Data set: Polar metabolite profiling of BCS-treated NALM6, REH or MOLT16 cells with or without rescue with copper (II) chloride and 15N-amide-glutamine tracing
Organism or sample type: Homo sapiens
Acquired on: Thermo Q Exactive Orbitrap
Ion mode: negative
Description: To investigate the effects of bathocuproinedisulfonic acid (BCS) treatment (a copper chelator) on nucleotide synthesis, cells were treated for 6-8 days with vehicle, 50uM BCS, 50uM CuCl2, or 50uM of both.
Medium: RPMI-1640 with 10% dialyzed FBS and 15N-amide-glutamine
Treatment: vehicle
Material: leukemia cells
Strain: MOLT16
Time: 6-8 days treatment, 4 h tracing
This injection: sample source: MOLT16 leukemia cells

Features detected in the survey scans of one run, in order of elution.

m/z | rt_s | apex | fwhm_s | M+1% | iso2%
197.998 | 651 | 1.4e5 | 12 | - | -
88.988 | 653 | 1.3e6 | 13 | - | -
100.041 | 653 | 5.7e5 | 97 | - | -
381.982 | 653 | 5.0e5 | 50 | - | -
155.002 | 653 | 3.8e5 | 22 | - | -
213.053 | 653 | 2.6e5 | 16 | - | -
153.032 | 653 | 2.1e5 | 37 | - | -
289.034 | 653 | 2.1e5 | 13 | - | -
381.032 | 653 | 1.9e5 | 13 | - | -
356.063 | 653 | 1.9e5 | 10 | - | -
322.078 | 653 | 1.8e5 | 23 | - | -
351.021 | 653 | 1.5e5 | 12 | - | -
365.037 | 654 | 1.2e6 | 13 | 17 | -
192.053 | 654 | 1.1e6 | 12 | - | -
465.089 | 654 | 9.6e5 | 12 | 22 | -
350.074 | 654 | 2.9e5 | 17 | - | -
236.042 | 654 | 2.9e5 | 12 | - | -
257.042 | 654 | 2.5e5 | 11 | - | -
116.985 | 654 | 2.4e5 | 21 | - | -
183.042 | 654 | 2.1e5 | 25 | - | -
266.089 | 655 | 7.8e5 | 12 | - | -
170.995 | 656 | 7.9e5 | 12 | - | -
118.016 | 656 | 3.6e5 | 13 | - | -
146.011 | 656 | 2.7e5 | 9 | - | -
100.987 | 656 | 1.5e5 | 44 | - | -
338.074 | 657 | 9.8e5 | 16 | 13 | -
553.081 | 657 | 2.3e5 | 21 | - | -
263.053 | 657 | 2.1e5 | 10 | - | -
248.078 | 657 | 1.7e5 | 16 | - | -
388.022 | 657 | 1.7e5 | 12 | - | -
392.017 | 658 | 1.6e6 | 20 | - | -
389.018 | 658 | 5.2e5 | 9 | 10 | -
452.051 | 659 | 1.7e5 | 7 | - | -
78.959 | 659 | 1.6e5 | 34 | - | -
108.005 | 659 | 1.6e5 | 19 | - | -
480.983 | 659 | 1.5e5 | 20 | - | -
135.025 | 660 | 9.6e5 | 7 | - | -
310.989 | 660 | 3.8e5 | 44 | - | -
424.055 | 660 | 1.9e5 | 14 | - | -
595.089 | 660 | 1.7e5 | 7 | - | -
306.084 | 660 | 1.7e5 | 6 | - | -
149.011 | 660 | 1.6e5 | 9 | - | -
423.261 | 661 | 1.5e5 | 6 | - | -
135.026 | 661 | 1.9e6 | 10 | - | -
207.005 | 661 | 4.5e5 | 7 | - | -
185.113 | 661 | 2.0e5 | 43 | - | -
305.063 | 661 | 1.6e5 | 24 | - | -
438.022 | 663 | 4.5e5 | 32 | - | -
208.047 | 663 | 6.0e5 | 15 | - | -
273.026 | 663 | 3.2e5 | 10 | - | -
237.026 | 663 | 2.3e5 | 20 | - | -
96.960 | 663 | 1.7e5 | 7 | - | -
72.993 | 664 | 1.1e6 | 7 | - | -
362.085 | 664 | 5.9e5 | 45 | - | -
378.037 | 664 | 3.5e5 | 29 | - | -
135.014 | 664 | 3.3e5 | 15 | - | -
516.975 | 664 | 2.7e5 | 8 | - | -
89.007 | 664 | 2.6e5 | 13 | - | -
573.107 | 664 | 2.6e5 | 18 | - | -
528.460 | 664 | 1.6e5 | 3 | - | -
86.001 | 664 | 1.6e5 | 10 | - | -
417.042 | 664 | 1.6e5 | 15 | - | -
171.042 | 664 | 1.4e5 | 10 | - | -
367.988 | 666 | 2.2e5 | 9 | - | -
587.980 | 666 | 1.8e5 | 16 | 32 | 20
117.021 | 666 | 1.7e6 | 10 | - | -
134.049 | 666 | 1.3e6 | 16 | - | -
332.063 | 666 | 1.2e6 | 15 | 8 | -
392.904 | 666 | 9.5e5 | 13 | - | -
71.014 | 666 | 4.6e5 | 7 | - | -
545.970 | 666 | 3.9e5 | 18 | 34 | 21
264.976 | 666 | 2.9e5 | 8 | - | -
101.005 | 666 | 2.2e5 | 12 | - | -
158.925 | 666 | 2.1e5 | 6 | - | -
281.464 | 666 | 1.9e5 | 7 | - | -
423.070 | 666 | 1.9e5 | 19 | - | -
237.062 | 666 | 1.6e5 | 6 | - | -
307.048 | 667 | 1.1e6 | 19 | 22 | -
534.971 | 667 | 8.8e5 | 13 | - | -
367.487 | 667 | 8.5e5 | 12 | - | -
438.983 | 667 | 7.0e5 | 12 | 21 | -
647.006 | 667 | 5.3e5 | 9 | 23 | 11
282.021 | 667 | 5.1e5 | 13 | 24 | -
350.042 | 667 | 3.9e5 | 41 | - | -
278.057 | 667 | 3.8e5 | 12 | - | -
396.971 | 667 | 2.6e5 | 23 | - | -
228.985 | 667 | 2.4e5 | 10 | - | -
233.012 | 667 | 1.8e5 | 6 | - | -
260.861 | 667 | 1.6e5 | 10 | - | -
713.504 | 667 | 1.4e5 | 16 | - | -
426.021 | 668 | 2.3e6 | 15 | 15 | 9
602.988 | 668 | 2.0e5 | 18 | - | -
416.041 | 669 | 5.9e5 | 20 | - | -
571.091 | 669 | 5.3e5 | 17 | - | -
105.759 | 669 | 3.5e5 | 20 | - | -
574.091 | 669 | 2.8e5 | 13 | - | -
452.994 | 669 | 2.7e5 | 34 | - | -
582.077 | 669 | 2.4e5 | 22 | - | -
307.068 | 669 | 2.3e5 | 12 | - | -
289.116 | 669 | 2.2e5 | 10 | - | -
437.007 | 669 | 1.7e5 | 26 | - | -
226.019 | 669 | 1.6e5 | 3 | - | -
751.961 | 669 | 1.6e5 | 6 | - | -
311.063 | 669 | 1.5e5 | 22 | - | -
393.906 | 669 | 1.5e5 | 15 | - | -
135.073 | 670 | 1.6e6 | 16 | - | -
379.033 | 670 | 1.2e6 | 31 | - | -
264.474 | 670 | 1.1e6 | 16 | - | -
157.013 | 670 | 8.2e5 | 44 | - | -
423.047 | 670 | 7.4e5 | 19 | - | -
78.959 | 670 | 5.3e5 | 18 | - | -
423.252 | 670 | 3.8e5 | 7 | - | -
71.014 | 670 | 3.4e5 | 47 | - | -
207.094 | 670 | 3.1e5 | 13 | - | -
306.052 | 670 | 2.8e5 | 15 | - | -
368.486 | 670 | 2.2e5 | 9 | - | -
116.037 | 670 | 2.2e5 | 53 | - | -
158.926 | 670 | 2.1e5 | 10 | - | -
402.996 | 670 | 2.1e5 | 9 | - | -
535.973 | 670 | 2.1e5 | 12 | - | -
422.801 | 670 | 2.0e5 | 3 | - | -
161.027 | 670 | 2.0e5 | 15 | - | -
311.470 | 670 | 1.5e5 | 3 | - | -
303.055 | 670 | 1.5e5 | 4 | - | -
563.936 | 670 | 1.4e5 | 6 | - | -
135.036 | 672 | 2.0e6 | 18 | - | -
279.053 | 672 | 1.2e6 | 28 | 8 | 18
135.049 | 672 | 3.0e5 | 12 | - | -
266.052 | 672 | 2.2e5 | 13 | - | -
138.987 | 672 | 2.0e5 | 29 | - | -
458.903 | 672 | 1.8e5 | 6 | - | -
517.475 | 672 | 1.6e5 | 10 | - | -
965.984 | 672 | 1.5e5 | 12 | - | -
319.044 | 673 | 2.3e5 | 18 | - | -
380.065 | 673 | 3.4e5 | 15 | - | -
422.787 | 673 | 2.5e5 | 7 | 13 | -
346.057 | 673 | 2.0e5 | 14 | - | -
292.088 | 673 | 1.9e5 | 25 | - | -
757.964 | 673 | 1.8e5 | 13 | - | -
99.009 | 675 | 7.9e5 | 7 | - | -
303.036 | 675 | 4.3e5 | 17 | 16 | -
176.021 | 675 | 2.8e5 | 13 | - | -
593.074 | 675 | 2.4e5 | 21 | 23 | -
351.038 | 676 | 1.5e6 | 40 | 16 | -
291.084 | 676 | 1.1e6 | 29 | - | -
380.037 | 676 | 2.1e5 | 26 | - | -
333.058 | 676 | 1.7e5 | 15 | - | -
365.074 | 676 | 1.7e5 | 28 | - | -
100.986 | 676 | 1.6e5 | 34 | - | -
73.030 | 676 | 1.5e5 | 10 | - | -
460.005 | 676 | 1.5e5 | 7 | - | -
261.073 | 677 | 2.5e5 | 21 | - | -
335.074 | 678 | 1.3e6 | 13 | - | -
135.074 | 678 | 8.2e5 | 10 | - | -
135.039 | 678 | 5.1e5 | 7 | - | -
309.047 | 678 | 2.8e5 | 12 | - | -
104.036 | 678 | 1.9e5 | 15 | - | -
543.097 | 678 | 1.9e5 | 13 | 33 | -
422.799 | 678 | 1.7e5 | 6 | - | -
130.016 | 678 | 1.6e5 | 49 | - | -
363.038 | 680 | 5.5e5 | 21 | - | -
368.009 | 680 | 2.3e5 | 11 | 20 | -
422.792 | 680 | 2.1e5 | 9 | - | -
177.005 | 680 | 1.9e5 | 15 | - | -
336.077 | 680 | 1.9e5 | 12 | - | -
234.063 | 680 | 1.7e5 | 16 | - | -
197.978 | 680 | 1.7e5 | 10 | - | -
135.049 | 680 | 1.6e5 | 7 | - | -
317.016 | 682 | 3.3e5 | 13 | - | -
177.031 | 682 | 1.9e5 | 18 | - | -
438.996 | 682 | 1.7e5 | 20 | - | -
197.996 | 682 | 1.5e5 | 19 | - | -
228.997 | 683 | 1.0e6 | 46 | - | -
201.053 | 683 | 1.3e6 | 15 | - | -
667.025 | 683 | 2.6e5 | 27 | - | -
417.060 | 683 | 1.7e5 | 11 | - | -
115.042 | 683 | 1.7e5 | 43 | - | -
153.032 | 683 | 1.5e5 | 39 | - | -
372.004 | 685 | 2.8e5 | 13 | 10 | -
245.042 | 685 | 2.3e5 | 10 | - | -
478.085 | 685 | 1.7e5 | 21 | 18 | -
357.971 | 685 | 3.3e5 | 16 | - | -
135.041 | 685 | 2.4e5 | 19 | - | -
136.037 | 685 | 1.9e5 | 12 | - | -
423.248 | 685 | 1.5e5 | 4 | - | -
261.949 | 686 | 1.5e6 | 15 | 5 | 9
391.033 | 686 | 4.2e5 | 25 | 14 | -
341.073 | 686 | 8.4e5 | 13 | - | -
459.002 | 686 | 5.4e5 | 34 | - | -
143.109 | 686 | 2.4e5 | 38 | - | -
135.058 | 686 | 2.0e5 | 32 | - | -
115.078 | 686 | 1.5e5 | 32 | - | -
232.028 | 688 | 2.8e5 | 24 | - | -
197.997 | 688 | 1.9e5 | 18 | - | -
174.042 | 688 | 1.4e5 | 15 | - | -
146.019 | 689 | 3.1e5 | 41 | - | -
285.073 | 689 | 2.8e5 | 12 | - | -
213.021 | 689 | 1.6e5 | 27 | - | -
206.032 | 691 | 1.3e6 | 18 | - | -
421.043 | 691 | 1.2e6 | 22 | - | -
